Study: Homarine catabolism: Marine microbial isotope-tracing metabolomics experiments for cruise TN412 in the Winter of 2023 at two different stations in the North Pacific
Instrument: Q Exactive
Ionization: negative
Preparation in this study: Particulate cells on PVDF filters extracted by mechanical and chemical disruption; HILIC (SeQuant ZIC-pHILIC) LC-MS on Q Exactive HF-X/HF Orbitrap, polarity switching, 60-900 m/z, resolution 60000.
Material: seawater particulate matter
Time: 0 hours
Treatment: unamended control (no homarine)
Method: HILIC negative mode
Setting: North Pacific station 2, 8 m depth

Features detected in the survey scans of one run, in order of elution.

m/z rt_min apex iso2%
117.928 16.56 9.5e4 -
262.908 16.56 5.5e4 -
256.891 16.56 4.7e4 -
169.098 16.56 4.5e4 -
346.878 16.56 4.1e4 -
72.992 16.58 4.2e4 -
61.036 16.59 7.0e4 -
188.939 16.59 5.1e4 -
61.017 16.61 4.2e5 -
289.897 16.61 4.6e4 -
212.235 16.61 4.1e4 -
90.009 16.62 3.2e5 -
119.060 16.62 1.0e5 -
147.030 16.62 6.0e4 -
155.036 16.62 4.6e4 -
119.024 16.64 1.7e5 -
142.040 16.64 6.9e4 -
199.062 16.64 5.3e4 -
159.031 16.64 4.9e4 -
188.094 16.64 4.2e4 -
61.017 16.66 2.9e5 -
135.067 16.67 8.7e4 -
85.040 16.67 5.8e4 -
99.925 16.67 4.9e4 -
135.019 16.67 4.8e4 -
176.057 16.67 4.5e4 -
312.902 16.67 4.2e4 -
148.062 16.67 4.1e4 -
165.078 16.73 7.6e4 -
241.084 16.73 4.5e4 -
156.942 16.75 1.9e5 -
61.002 16.75 1.9e5 -
141.001 16.75 8.8e4 -
211.912 16.75 5.5e4 -
212.018 16.75 4.1e4 -
88.003 16.80 4.1e4 -
76.003 16.81 7.6e4 -
203.093 16.81 6.4e4 -
121.059 16.81 5.5e4 -
176.057 16.81 5.0e4 -
87.019 16.81 4.3e4 -
125.071 16.81 4.1e4 -
76.987 16.83 1.4e5 -
113.035 16.83 1.2e5 -
152.046 16.83 1.1e5 -
96.008 16.83 1.0e5 -
160.062 16.83 9.5e4 -
179.057 16.83 7.4e4 -
196.062 16.83 6.0e4 -
84.027 16.83 5.7e4 -
154.061 16.83 5.4e4 -
164.065 16.83 4.3e4 -
338.896 16.83 4.3e4 -
265.910 16.84 5.9e4 -
61.036 16.86 6.3e4 -
61.027 16.87 6.4e4 -
93.045 16.90 4.6e4 -
339.871 16.90 4.5e4 -
149.054 16.90 4.3e4 -
246.930 16.92 9.6e4 -
112.984 16.92 4.6e4 -
98.966 16.95 5.1e4 -
171.138 16.97 5.0e4 -
230.105 17.01 5.1e4 -
228.932 17.03 5.9e4 -
200.057 17.04 5.7e4 -
118.040 17.06 4.0e5 -
157.051 17.06 3.5e5 -
159.067 17.06 3.2e5 -
171.067 17.06 3.1e5 -
125.035 17.06 1.9e5 -
146.071 17.06 1.6e5 -
144.056 17.06 1.5e5 -
146.035 17.06 1.4e5 -
190.073 17.06 1.1e5 -
135.030 17.06 9.8e4 -
138.030 17.06 9.8e4 -
188.057 17.06 8.9e4 -
205.073 17.06 7.9e4 -
158.046 17.06 7.7e4 -
183.067 17.06 7.4e4 -
115.029 17.06 7.1e4 -
143.035 17.06 7.1e4 -
210.078 17.06 6.9e4 -
158.072 17.06 6.9e4 -
158.035 17.06 6.6e4 -
346.878 17.06 5.8e4 -
172.051 17.06 5.3e4 -
236.915 17.06 5.0e4 -
180.077 17.06 5.0e4 -
149.054 17.06 4.8e4 -
218.068 17.06 4.4e4 -
139.062 17.06 4.3e4 -
66.009 17.08 3.8e5 -
133.051 17.08 3.7e5 -
107.024 17.08 3.2e5 -
108.019 17.08 3.1e5 -
147.067 17.08 3.0e5 -
93.008 17.08 2.6e5 -
186.078 17.08 2.1e5 -
177.078 17.08 1.9e5 -
116.024 17.08 1.8e5 -
87.044 17.08 1.7e5 -
69.008 17.08 1.7e5 -
61.002 17.08 1.6e5 -
172.062 17.08 1.6e5 -
173.083 17.08 1.5e5 -
137.035 17.08 1.5e5 -
111.019 17.08 1.4e5 -
84.019 17.08 1.2e5 -
202.073 17.08 1.2e5 -
135.055 17.08 1.1e5 -
200.094 17.08 6.7e4 -
174.078 17.08 6.4e4 -
204.089 17.08 5.8e4 -
147.056 17.08 5.2e4 -
126.030 17.08 5.0e4 -
100.003 17.08 4.8e4 -
177.041 17.08 4.5e4 -
121.051 17.09 4.8e5 -
86.024 17.09 2.8e5 -
111.055 17.09 2.4e5 -
99.019 17.09 1.5e5 -
134.071 17.09 1.2e5 -
108.056 17.09 1.2e5 -
140.046 17.09 1.1e5 -
98.035 17.09 9.9e4 -
164.082 17.09 8.0e4 -
117.020 17.09 7.3e4 -
151.062 17.09 6.5e4 -
94.040 17.09 6.1e4 -
119.035 17.09 5.4e4 -
72.992 17.09 4.8e4 -
148.062 17.11 5.1e4 -
96.044 17.11 4.5e4 -
167.057 17.11 4.1e4 -
114.933 17.12 5.1e4 -
151.039 17.12 4.6e4 -
90.009 17.14 3.3e5 -
61.017 17.15 4.5e5 -
61.017 17.15 2.1e5 -
211.912 17.15 6.2e4 -
176.082 17.15 5.5e4 -
73.016 17.15 4.3e4 -
93.028 17.17 4.1e4 -
61.036 17.19 6.6e4 -
149.046 17.23 2.2e5 -
216.089 17.23 1.1e5 -
76.987 17.23 1.1e5 -
104.024 17.23 1.0e5 -
191.057 17.23 9.3e4 -
107.037 17.23 8.0e4 -
243.100 17.23 6.7e4 -
146.054 17.23 6.2e4 -
154.061 17.23 6.2e4 -
176.057 17.23 5.5e4 -
132.039 17.23 5.4e4 -
229.084 17.23 5.1e4 -
203.057 17.23 5.1e4 -
129.030 17.23 5.1e4 -
97.003 17.23 4.5e4 -
162.030 17.23 4.4e4 -
121.059 17.23 4.4e4 -
92.026 17.23 4.3e4 -
96.976 17.23 4.1e4 -
117.928 17.28 1.2e5 -
174.940 17.28 5.0e4 -
304.921 17.28 4.6e4 -
134.894 17.29 9.1e4 -
61.027 17.29 6.0e4 -
194.905 17.31 8.7e4 -
105.045 17.33 3.7e5 -
112.998 17.33 5.4e4 -
61.017 17.36 3.7e5 -
244.904 17.39 6.5e4 -
211.911 17.39 4.9e4 -
61.036 17.40 5.5e4 -
236.915 17.43 6.2e4 -
78.918 17.43 5.0e4 -
155.036 17.43 4.9e4 -
312.902 17.43 4.8e4 -
256.947 17.43 4.1e4 -
165.019 17.45 1.1e5 -
98.966 17.45 5.7e4 -
319.874 17.45 4.9e4 -
209.009 17.47 2.4e5 -
228.932 17.47 4.5e4 -
248.922 17.47 4.1e4 -
338.896 17.48 5.8e4 -
165.041 17.48 4.1e4 -
289.897 17.56 5.8e4 -
105.045 17.57 4.7e5 -
107.024 17.57 3.0e5 -
166.062 17.57 1.1e5 -
211.912 17.57 6.5e4 -
85.040 17.57 5.5e4 -
172.051 17.57 5.1e4 -
212.132 17.57 4.1e4 -
72.992 17.57 4.1e4 -
137.046 17.59 8.4e4 -
